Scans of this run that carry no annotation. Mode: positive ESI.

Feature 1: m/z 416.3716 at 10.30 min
79.052  5,
150.063  16,
151.073  100,
152.080  14,
177.091  7,
191.104  30,
192.107  8,
361.231  6,
416.367  15

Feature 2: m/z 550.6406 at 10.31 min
93.070  65,
157.102  62,
161.133  61,
163.068  64,
169.095  66,
171.115  94,
184.109  61,
219.106  79,
223.093  62,
237.110  79,
245.053  60,
265.136  60,
305.183  78,
321.161  100

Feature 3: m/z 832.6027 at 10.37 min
86.096  9,
89.059  6,
123.039  9,
146.978  14,
184.073  100,
437.179  6,
469.268  7,
506.351  5,
550.020  5,
627.534  5,
629.525  8,
649.518  26,
650.514  12,
651.538  21,
652.544  11,
773.511  24,
774.514  20,
775.517  17,
776.530  9,
777.545  5,
829.669  6,
830.394  6

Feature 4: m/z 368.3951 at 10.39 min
88.074  100,
102.089  40,
123.079  58,
161.132  50,
223.098  44,
237.112  46,
251.087  53,
284.292  46

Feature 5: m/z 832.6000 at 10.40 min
146.979  11,
177.103  5,
184.072  100,
185.075  10,
413.232  5,
599.722  4,
629.550  4,
648.576  5,
649.520  27,
650.514  4,
651.539  11,
651.602  8,
773.515  22,
774.530  4,
775.521  9,
776.541  7,
776.586  13,
829.045  4,
832.588  29

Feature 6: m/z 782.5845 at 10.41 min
86.096  8,
146.980  28,
184.072  100,
185.073  2,
577.519  8,
578.529  4,
599.503  19,
600.504  11,
723.491  26,
724.493  11,
725.506  3

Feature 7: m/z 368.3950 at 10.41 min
69.068  6,
83.085  6,
88.074  6,
102.091  18,
109.101  5,
181.083  6,
193.082  4,
209.078  7,
237.102  5,
239.122  4,
368.390  100

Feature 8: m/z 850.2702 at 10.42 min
184.071  5,
223.061  23,
281.050  11,
297.081  14,
299.061  16,
341.016  9,
355.068  100,
356.069  32,
357.067  22,
358.066  7,
359.026  12,
371.100  64,
372.102  26,
373.096  14,
415.035  6,
429.090  29,
430.091  16,
431.085  7,
445.119  24,
446.118  14,
447.116  11,
782.570  10

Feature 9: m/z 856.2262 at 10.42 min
184.073  35,
223.065  15,
283.046  21,
297.077  20,
299.059  44,
300.063  21,
342.011  19,
355.067  70,
356.067  100,
357.068  86,
358.067  34,
359.026  18,
359.066  18,
360.032  18,
361.026  27,
371.100  55,
372.101  41,
373.100  50,
374.099  33,
430.093  22,
431.084  16,
448.113  14

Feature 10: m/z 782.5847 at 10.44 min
86.096  6,
124.998  2,
146.979  32,
184.071  100,
185.076  7,
577.519  9,
578.523  4,
579.525  2,
599.505  27,
600.503  6,
723.495  26,
724.498  14,
725.500  4

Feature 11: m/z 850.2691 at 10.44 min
184.073  9,
223.062  23,
281.051  23,
285.009  9,
297.081  24,
299.062  19,
341.017  7,
342.016  6,
355.070  100,
356.069  42,
357.068  20,
359.028  16,
371.099  77,
372.101  32,
373.097  19,
429.088  35,
430.089  20,
431.089  11,
445.119  22,
446.123  11,
782.567  13,
783.581  9

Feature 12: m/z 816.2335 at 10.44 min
124.999  3,
133.084  2,
149.046  3,
184.071  100,
185.074  7,
186.074  2,
221.082  5,
239.098  3,
281.053  4,
283.048  2,
299.057  6,
300.060  3,
355.067  24,
356.072  5,
357.067  4,
415.036  4,
416.030  2,
417.035  2,
429.083  3,
812.619  12,
813.617  7

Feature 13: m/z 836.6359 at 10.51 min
86.094  5,
146.981  12,
184.071  100,
185.075  16,
262.053  6,
651.538  7,
652.529  5,
775.545  6,
782.553  5,
832.582  5,
833.644  6,
834.594  10

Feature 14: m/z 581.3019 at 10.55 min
97.101  6,
123.039  12,
139.073  7,
177.085  6,
197.082  6,
223.096  7,
295.110  6,
353.157  6,
366.203  5,
415.181  5,
423.260  5,
452.364  100,
453.365  34

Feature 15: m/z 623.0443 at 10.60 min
254.928  6,
274.935  7,
291.940  7,
305.127  6,
329.949  7,
331.949  12,
333.955  9,
351.963  9,
353.019  7,
353.963  7,
393.970  22,
395.958  9,
413.973  17,
415.973  23,
455.989  25,
457.982  10,
458.027  7,
475.989  18,
477.987  47,
540.007  100,
541.004  16,
558.020  31

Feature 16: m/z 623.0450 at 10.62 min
195.097  7,
267.938  5,
274.928  8,
277.140  6,
290.012  6,
293.165  5,
331.956  5,
391.971  6,
393.964  16,
413.975  15,
415.972  14,
455.986  12,
475.999  19,
477.990  36,
540.005  100,
541.013  7,
558.017  31,
621.397  8

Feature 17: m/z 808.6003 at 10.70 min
146.980  6,
184.071  100,
625.519  4,
626.519  2,
749.513  6,
750.493  2

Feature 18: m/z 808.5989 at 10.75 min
86.094  3,
124.999  2,
146.981  7,
184.072  100,
185.072  2,
603.532  4,
625.514  7,
626.523  7,
749.505  15,
750.520  5,
751.501  2,
808.587  12

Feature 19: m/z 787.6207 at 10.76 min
86.093  3,
123.039  2,
146.979  9,
184.072  100,
185.075  7,
440.276  2,
578.520  5,
600.508  5,
663.455  2,
724.497  6,
725.492  3,
744.470  2,
783.574  9,
784.580  4,
785.599  3

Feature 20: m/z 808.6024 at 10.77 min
86.096  4,
146.977  15,
184.071  100,
185.077  3,
216.138  2,
251.125  4,
267.114  3,
335.229  2,
409.214  2,
450.293  2,
603.532  3,
604.545  2,
625.515  7,
643.946  2,
748.561  2,
749.521  8,
750.511  5,
805.572  2

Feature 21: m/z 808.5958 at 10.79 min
104.103  3,
123.039  4,
146.980  7,
184.071  100,
197.082  3,
291.145  2,
325.167  3,
365.214  3,
413.211  2,
465.244  4,
603.541  4,
625.520  12,
626.531  5,
747.505  3,
749.504  8,
750.519  6

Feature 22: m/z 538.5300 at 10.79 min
179.064  5,
197.072  4,
236.240  6,
251.086  4,
252.264  10,
264.267  100,
265.268  13,
277.135  4,
282.277  27,
283.286  7,
294.139  4,
325.157  4,
482.978  4,
490.498  4,
497.274  6

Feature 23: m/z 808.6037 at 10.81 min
146.979  16,
184.072  100,
185.074  5,
209.075  3,
306.816  3,
407.204  5,
409.219  3,
625.520  13,
626.525  5,
688.969  3,
749.512  11,
750.510  6

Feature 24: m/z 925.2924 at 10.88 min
184.070  9,
223.061  17,
281.049  12,
285.006  9,
297.084  13,
299.059  21,
300.060  9,
355.069  100,
356.070  30,
357.064  8,
371.097  87,
372.100  34,
373.092  24,
429.087  49,
430.087  20,
431.085  11,
432.078  13,
445.115  39,
446.117  15,
447.111  20,
760.584  10,
782.569  9

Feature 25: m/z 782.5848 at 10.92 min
86.095  22,
123.038  5,
146.980  100,
164.008  5,
184.072  91,
184.888  4,
251.123  5,
478.328  5,
577.521  34,
578.521  8,
599.500  85,
600.507  30,
601.496  11,
646.496  4,
723.492  83,
724.502  49,
725.495  9

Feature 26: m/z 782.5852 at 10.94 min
86.096  8,
124.080  4,
146.980  84,
164.982  3,
184.072  100,
209.080  4,
237.113  4,
265.260  6,
295.109  4,
369.187  4,
441.245  6,
467.253  4,
577.519  35,
578.526  13,
598.521  4,
599.505  40,
600.504  29,
645.493  3,
723.493  82,
724.501  39,
725.500  7,
780.548  4

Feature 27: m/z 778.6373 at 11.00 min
86.095  10,
109.100  7,
146.979  84,
184.072  18,
197.070  7,
230.151  7,
236.234  7,
310.965  7,
392.256  7,
417.208  8,
526.333  6,
577.524  9,
578.521  13,
585.473  6,
598.482  6,
599.501  57,
600.509  19,
639.494  6,
721.491  6,
722.541  6,
723.496  100,
724.496  30

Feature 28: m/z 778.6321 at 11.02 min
85.105  7,
146.980  100,
184.071  9,
356.068  7,
431.283  7,
577.510  43,
578.522  14,
599.505  82,
600.496  27,
639.495  9,
723.488  95,
724.498  21

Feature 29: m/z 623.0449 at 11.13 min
107.966  26,
123.039  20,
153.048  16,
181.081  16,
237.108  17,
267.117  16,
323.148  13,
393.974  27,
415.968  21,
455.985  28,
475.991  24,
477.990  28,
540.006  100,
621.497  14

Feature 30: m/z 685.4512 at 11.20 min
216.922  63,
235.133  92,
343.215  81,
349.178  79,
367.206  70,
395.200  64,
683.357  100

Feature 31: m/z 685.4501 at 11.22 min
216.923  89,
311.143  88,
683.605  100

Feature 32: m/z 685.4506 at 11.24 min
685.437  100

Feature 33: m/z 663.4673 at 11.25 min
82.944  2,
379.178  2,
383.142  4,
419.230  2,
439.202  22,
440.202  9,
495.265  97,
496.269  41,
497.274  10,
551.329  100,
552.333  45,
553.335  6,
561.385  2,
607.390  55,
608.394  33,
609.403  6,
663.459  19

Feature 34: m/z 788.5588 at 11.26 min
122.094  16,
123.095  7,
124.085  100,
125.086  8,
146.978  3,
184.072  35,
495.263  7,
496.275  3,
551.328  20,
552.324  10,
607.390  32,
608.395  15,
609.391  2,
663.451  27,
664.455  12,
665.468  5

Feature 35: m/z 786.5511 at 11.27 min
122.095  28,
124.085  100,
125.088  10,
146.979  20,
184.071  34,
495.263  8,
551.332  25,
552.330  10,
577.532  4,
599.503  9,
600.501  13,
607.390  32,
608.397  14,
609.402  4,
663.455  32,
664.454  18,
723.497  9,
724.499  9,
725.505  5,
782.571  17,
783.570  14,
784.569  5

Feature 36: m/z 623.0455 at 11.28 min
80.946  14,
209.074  17,
261.142  16,
274.929  18,
325.158  14,
351.977  16,
393.967  25,
415.965  17,
476.004  14,
477.996  46,
540.003  100,
558.010  14

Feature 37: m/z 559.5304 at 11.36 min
205.037  55,
267.117  50,
268.117  55,
393.195  50,
503.326  59,
557.369  100

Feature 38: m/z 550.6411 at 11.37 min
181.083  85,
197.087  72,
209.077  66,
216.963  67,
263.095  71,
298.353  100,
333.201  95,
336.155  74,
363.181  97,
366.175  77,
462.259  70,
467.261  66,
485.115  87,
547.356  83

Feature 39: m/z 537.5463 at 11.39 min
123.039  5,
132.989  4,
133.099  4,
179.064  3,
209.071  3,
266.995  4,
278.131  3,
281.294  14,
282.278  100,
283.280  15,
293.171  4,
299.306  8,
300.310  4,
351.181  5,
433.266  4,
481.276  4,
535.291  4,
535.325  4

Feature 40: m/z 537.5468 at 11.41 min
121.058  4,
123.035  5,
181.081  4,
235.129  4,
281.295  18,
282.278  100,
283.281  32,
299.303  26,
300.309  7,
309.129  5,
365.191  3,
379.183  4,
408.785  4,
481.263  5,
535.344  4

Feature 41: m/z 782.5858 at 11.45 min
80.946  8,
82.943  9,
146.980  68,
184.071  62,
185.079  9,
231.098  9,
577.519  42,
599.499  94,
600.500  38,
601.516  9,
607.392  8,
641.509  18,
642.520  11,
663.443  10,
723.491  100,
723.618  7,
724.500  38,
725.506  10,
726.234  8

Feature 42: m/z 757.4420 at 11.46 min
184.071  100,
185.077  3,
439.243  2,
561.195  2,
641.510  19,
642.509  7

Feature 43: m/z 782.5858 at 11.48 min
86.093  20,
124.085  10,
146.981  98,
148.981  10,
164.995  9,
184.072  65,
185.073  9,
235.131  12,
266.254  9,
311.148  11,
351.150  9,
467.255  11,
577.527  40,
578.529  13,
599.502  100,
600.504  43,
601.515  8,
641.507  14,
642.524  11,
723.492  94,
724.508  31,
725.491  17

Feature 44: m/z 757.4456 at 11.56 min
123.040  11,
146.982  4,
184.071  100,
185.077  7,
256.820  3,
323.143  3,
437.188  3,
573.487  3,
641.514  22,
642.510  10,
697.483  5

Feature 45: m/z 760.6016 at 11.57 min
86.095  2,
101.069  3,
184.071  100,
185.072  7,
641.514  11,
642.511  6,
643.515  2

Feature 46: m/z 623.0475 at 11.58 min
132.989  25,
267.116  21,
339.173  17,
367.168  16,
390.247  16,
393.975  17,
415.970  16,
455.986  34,
477.989  22,
540.015  100,
558.009  23,
621.407  18

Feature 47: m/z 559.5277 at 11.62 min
80.949  75,
132.988  100,
181.080  87,
193.088  85,
209.081  94,
237.111  82,
369.190  71

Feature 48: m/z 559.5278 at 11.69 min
132.983  78,
251.122  100,
265.153  71,
557.497  80

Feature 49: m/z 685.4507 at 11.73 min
123.039  83,
158.962  100,
177.088  59,
183.065  54,
227.022  62,
293.127  54,
323.147  64,
324.047  56,
357.150  55,
363.141  59,
381.178  60,
385.168  53,
415.185  54,
683.357  72

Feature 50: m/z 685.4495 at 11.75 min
64.975  2,
82.942  2,
123.038  3,
125.019  3,
179.094  2,
238.116  2,
269.129  2,
311.141  2,
380.381  3,
397.163  2,
683.299  3,
683.352  3,
685.439  100

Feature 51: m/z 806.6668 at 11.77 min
146.977  67,
184.072  75,
216.920  66,
522.989  26,
554.351  25,
612.597  35,
625.525  100,
749.522  55,
792.665  27

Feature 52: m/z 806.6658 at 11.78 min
86.093  42,
146.979  71,
184.078  56,
255.114  39,
264.267  50,
282.279  52,
311.151  39,
345.162  39,
603.531  36,
625.518  100,
626.521  37,
749.508  97,
750.507  38

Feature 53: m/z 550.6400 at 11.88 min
123.041  81,
177.082  85,
190.969  98,
193.117  97,
195.100  100,
197.079  68,
223.094  82,
249.109  67,
251.124  81,
323.148  100,
379.162  99,
548.378  70

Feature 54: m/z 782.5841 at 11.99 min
86.094  15,
132.985  6,
146.980  95,
164.989  6,
184.070  64,
185.076  5,
216.920  5,
226.945  4,
407.104  4,
577.520  21,
578.526  12,
599.501  48,
600.504  39,
601.508  8,
645.465  6,
721.486  5,
723.492  100,
724.495  40,
725.504  11

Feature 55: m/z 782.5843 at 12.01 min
71.071  3,
80.946  4,
86.094  16,
146.980  100,
184.072  61,
216.919  8,
447.280  4,
481.267  4,
483.260  5,
526.329  3,
577.521  38,
578.522  15,
579.527  3,
599.437  3,
599.503  94,
600.504  25,
601.510  12,
723.495  91,
724.502  29,
725.505  12,
726.567  3,
780.551  6

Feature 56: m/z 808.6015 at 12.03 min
80.946  3,
81.034  3,
86.095  7,
146.980  25,
184.071  100,
185.074  7,
186.074  4,
216.920  8,
344.854  3,
411.174  3,
449.353  3,
509.208  3,
603.533  13,
625.521  13,
626.531  8,
749.507  17,
750.520  7,
751.519  6,
752.541  3,
806.599  3

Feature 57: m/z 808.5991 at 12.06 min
86.094  3,
146.981  14,
184.071  100,
185.074  10,
216.919  3,
226.950  2,
603.537  6,
604.533  2,
625.516  20,
626.511  2,
748.562  3,
749.513  20,
750.520  6,
751.528  2

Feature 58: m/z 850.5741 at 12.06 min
146.979  10,
184.073  7,
216.922  4,
226.957  4,
295.102  4,
420.883  3,
546.833  3,
599.493  7,
600.503  4,
723.488  24,
724.502  10,
782.486  4,
782.568  100,
783.567  52,
784.570  8

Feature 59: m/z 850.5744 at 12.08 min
86.096  5,
146.980  17,
158.966  4,
184.070  6,
216.922  4,
226.948  3,
261.902  3,
577.519  5,
599.497  7,
711.536  4,
712.541  3,
723.497  20,
724.500  12,
781.624  3,
782.567  100,
783.575  43,
784.570  13,
785.580  5,
786.574  4,
792.514  5

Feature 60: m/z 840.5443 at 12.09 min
86.094  7,
146.979  11,
184.072  100,
185.073  10,
216.918  9,
528.483  7,
577.521  9,
599.506  19,
600.507  9,
654.627  17,
656.622  7,
711.542  12,
723.494  50,
778.600  9,
779.616  19,
782.565  90,
783.565  29,
784.579  11,
837.602  8,
837.680  23,
838.610  7,
838.676  15

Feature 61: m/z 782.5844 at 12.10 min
86.095  8,
146.980  40,
184.072  100,
185.074  5,
361.275  2,
577.522  18,
578.526  4,
598.554  2,
599.501  35,
600.504  16,
601.505  3,
645.482  3,
722.549  5,
723.495  47,
724.498  18,
725.499  5,
743.463  2

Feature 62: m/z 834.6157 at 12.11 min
86.095  17,
146.979  27,
184.071  100,
226.948  9,
577.514  13,
649.515  28,
650.526  10,
650.586  22,
651.528  27,
651.589  8,
652.605  11,
772.561  9,
773.512  23,
774.523  13,
774.574  29,
775.527  33,
776.528  12,
776.590  22,
777.599  8,
778.606  28,
832.588  57,
834.605  74

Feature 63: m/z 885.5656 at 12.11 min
226.951  3,
283.018  100,
284.022  8,
285.023  2,
603.534  13,
604.541  6,
625.521  4,
626.527  2,
627.531  5,
628.545  3,
881.514  2,
882.519  3,
883.517  3

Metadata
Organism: Homo sapiens
Acquired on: maXis
Preparation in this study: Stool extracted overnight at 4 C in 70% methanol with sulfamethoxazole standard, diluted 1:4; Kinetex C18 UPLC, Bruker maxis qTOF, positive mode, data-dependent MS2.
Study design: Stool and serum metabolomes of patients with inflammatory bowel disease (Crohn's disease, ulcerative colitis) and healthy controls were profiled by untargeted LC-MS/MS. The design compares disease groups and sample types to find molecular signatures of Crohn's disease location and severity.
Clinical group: inflammatory bowel disease
Material: blood serum
Project: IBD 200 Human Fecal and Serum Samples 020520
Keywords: human, fecal, IBD
